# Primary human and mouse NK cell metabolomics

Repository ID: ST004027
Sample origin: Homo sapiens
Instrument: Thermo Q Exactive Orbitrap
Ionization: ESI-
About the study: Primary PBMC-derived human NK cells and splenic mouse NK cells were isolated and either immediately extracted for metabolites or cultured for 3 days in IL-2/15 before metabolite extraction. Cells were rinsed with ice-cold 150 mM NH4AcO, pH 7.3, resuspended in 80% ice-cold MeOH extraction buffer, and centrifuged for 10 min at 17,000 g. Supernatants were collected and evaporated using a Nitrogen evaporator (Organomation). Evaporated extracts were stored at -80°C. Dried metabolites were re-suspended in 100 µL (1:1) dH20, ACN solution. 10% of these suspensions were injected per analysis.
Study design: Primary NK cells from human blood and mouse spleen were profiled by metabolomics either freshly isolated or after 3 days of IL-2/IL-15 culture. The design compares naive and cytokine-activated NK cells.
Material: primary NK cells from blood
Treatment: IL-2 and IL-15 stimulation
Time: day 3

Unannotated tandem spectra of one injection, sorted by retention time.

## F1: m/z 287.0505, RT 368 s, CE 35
-----
[93.078,4.0];
[111.018,100.0];
[120.975,4.3];
[129.004,3.9];
[146.180,4.2];
[194.975,4.9];
[270.049,4.1]
-----

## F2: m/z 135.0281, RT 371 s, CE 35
-----
[59.012,2.6];
[71.012,2.0];
[72.992,17.2];
[75.007,100.0];
[87.007,1.1];
[89.023,4.3];
[90.922,1.0];
[107.049,1.9];
[117.018,9.4];
[135.028,73.2]
-----

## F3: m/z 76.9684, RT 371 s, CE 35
-----
[75.961,5.1];
[76.968,100.0]
-----

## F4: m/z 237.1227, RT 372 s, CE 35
-----
[193.132,15.6];
[237.123,100.0]
-----

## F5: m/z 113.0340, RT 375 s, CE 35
-----
[57.033,18.0];
[68.994,100.0];
[71.012,11.9];
[85.028,91.3];
[113.034,17.1]
-----

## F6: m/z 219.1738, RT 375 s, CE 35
-----
[84.114,1.0];
[120.013,0.9];
[219.174,100.0]
-----

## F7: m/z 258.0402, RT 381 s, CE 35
-----
[59.464,74.9];
[68.759,79.3];
[74.961,88.8];
[81.706,72.7];
[91.168,100.0];
[93.829,94.7];
[133.298,83.7];
[133.308,89.2];
[148.631,74.8];
[164.037,96.5]
-----

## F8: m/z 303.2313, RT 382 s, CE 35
-----
[129.017,49.4];
[149.168,43.4];
[293.935,46.4];
[303.230,100.0]
-----

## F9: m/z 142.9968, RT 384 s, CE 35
-----
[71.012,100.0];
[71.048,29.4];
[83.048,28.7];
[87.007,34.4];
[101.059,97.3];
[115.002,67.5];
[118.039,35.5]
-----

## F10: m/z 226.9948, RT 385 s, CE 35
-----
[71.012,13.8];
[83.012,8.7];
[99.007,8.8];
[111.007,34.9];
[112.986,100.0];
[129.017,10.8];
[139.111,7.7];
[142.997,10.1];
[167.019,9.8];
[173.008,10.6]
-----

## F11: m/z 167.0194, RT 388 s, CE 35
-----
[69.008,2.6];
[79.956,0.6];
[96.019,7.7];
[97.003,2.5];
[123.029,1.0];
[124.014,63.9];
[142.024,0.9];
[167.019,100.0]
-----

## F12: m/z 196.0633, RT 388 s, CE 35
-----
[79.956,20.0];
[80.963,3.3];
[152.037,6.0];
[160.840,42.7];
[177.894,1.9];
[196.063,100.0]
-----

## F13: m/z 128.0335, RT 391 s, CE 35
-----
[79.956,0.9];
[82.028,2.7];
[83.080,0.6];
[128.034,100.0]
-----

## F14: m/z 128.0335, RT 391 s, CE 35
-----
[68.020,100.0];
[82.945,67.5];
[86.060,70.3];
[89.470,68.8];
[90.422,54.4];
[103.158,57.1];
[116.810,61.0]
-----

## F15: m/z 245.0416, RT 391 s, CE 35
-----
[78.957,34.6];
[96.968,3.1];
[128.033,1.1];
[152.994,100.0];
[171.005,50.9];
[245.042,50.4]
-----

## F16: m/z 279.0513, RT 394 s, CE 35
-----
[61.009,9.5];
[99.007,70.3];
[101.004,11.8];
[127.919,3.0];
[135.028,5.8];
[161.024,55.0];
[219.030,3.8];
[243.142,2.8];
[279.051,100.0]
-----

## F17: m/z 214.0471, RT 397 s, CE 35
-----
[59.193,55.6];
[67.726,59.3];
[89.519,61.3];
[91.168,100.0];
[92.838,75.0];
[101.909,62.3];
[112.039,81.8];
[115.214,67.2];
[182.317,60.0];
[208.815,67.8]
-----

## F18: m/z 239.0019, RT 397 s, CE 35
-----
[71.012,33.4];
[89.023,52.5];
[99.007,79.5];
[120.975,67.9];
[126.091,34.7];
[138.986,100.0];
[176.984,18.8];
[220.991,43.8];
[223.027,18.6];
[239.002,23.7]
-----

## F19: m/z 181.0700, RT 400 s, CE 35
-----
[59.012,23.0];
[71.012,73.3];
[73.028,23.5];
[85.028,14.8];
[89.023,71.9];
[101.023,77.4];
[113.022,9.0];
[119.033,13.6];
[163.060,10.5];
[181.070,100.0]
-----

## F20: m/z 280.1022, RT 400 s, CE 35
-----
[72.007,10.5];
[74.023,5.4];
[101.023,13.9];
[116.971,1.4];
[118.049,100.0];
[160.060,2.0];
[190.070,2.1]
-----

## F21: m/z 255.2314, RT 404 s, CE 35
-----
[101.964,0.8];
[255.232,100.0]
-----

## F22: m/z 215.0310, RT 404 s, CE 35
-----
[89.023,88.3];
[112.854,100.0];
[179.900,89.8];
[196.080,95.1]
-----

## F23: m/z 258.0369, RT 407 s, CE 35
-----
[54.994,60.8];
[89.022,81.9];
[135.820,75.9];
[178.068,81.6];
[185.819,79.4];
[224.135,100.0]
-----

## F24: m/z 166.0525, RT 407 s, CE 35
-----
[66.971,12.7];
[81.951,100.0];
[110.924,32.4];
[130.872,14.1];
[132.866,38.5]
-----

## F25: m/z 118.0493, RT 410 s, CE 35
-----
[72.007,100.0];
[74.023,90.5];
[118.049,40.9]
-----

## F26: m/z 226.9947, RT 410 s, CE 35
-----
[71.012,11.2];
[83.012,7.0];
[85.028,8.1];
[99.007,9.0];
[111.007,34.4];
[112.986,100.0];
[129.017,6.7];
[139.111,23.3];
[142.997,9.4];
[173.008,8.5]
-----

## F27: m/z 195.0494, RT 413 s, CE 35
-----
[59.012,6.9];
[71.012,8.0];
[72.992,7.8];
[75.007,100.0];
[85.028,6.0];
[87.007,12.3];
[89.023,17.8];
[129.018,22.1];
[177.039,27.4];
[195.049,79.3]
-----

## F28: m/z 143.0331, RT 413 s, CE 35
-----
[62.894,18.5];
[71.012,94.2];
[73.028,17.4];
[83.048,42.0];
[85.009,41.7];
[101.059,100.0];
[101.070,73.7];
[115.002,59.3];
[127.050,59.0];
[128.033,27.7]
-----

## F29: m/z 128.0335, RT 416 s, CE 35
-----
[79.955,1.5];
[82.028,3.3];
[84.044,1.0];
[128.034,100.0]
-----

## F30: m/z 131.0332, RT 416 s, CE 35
-----
[52.598,14.0];
[71.012,42.1];
[77.594,14.5];
[105.207,18.2];
[115.002,100.0]
-----
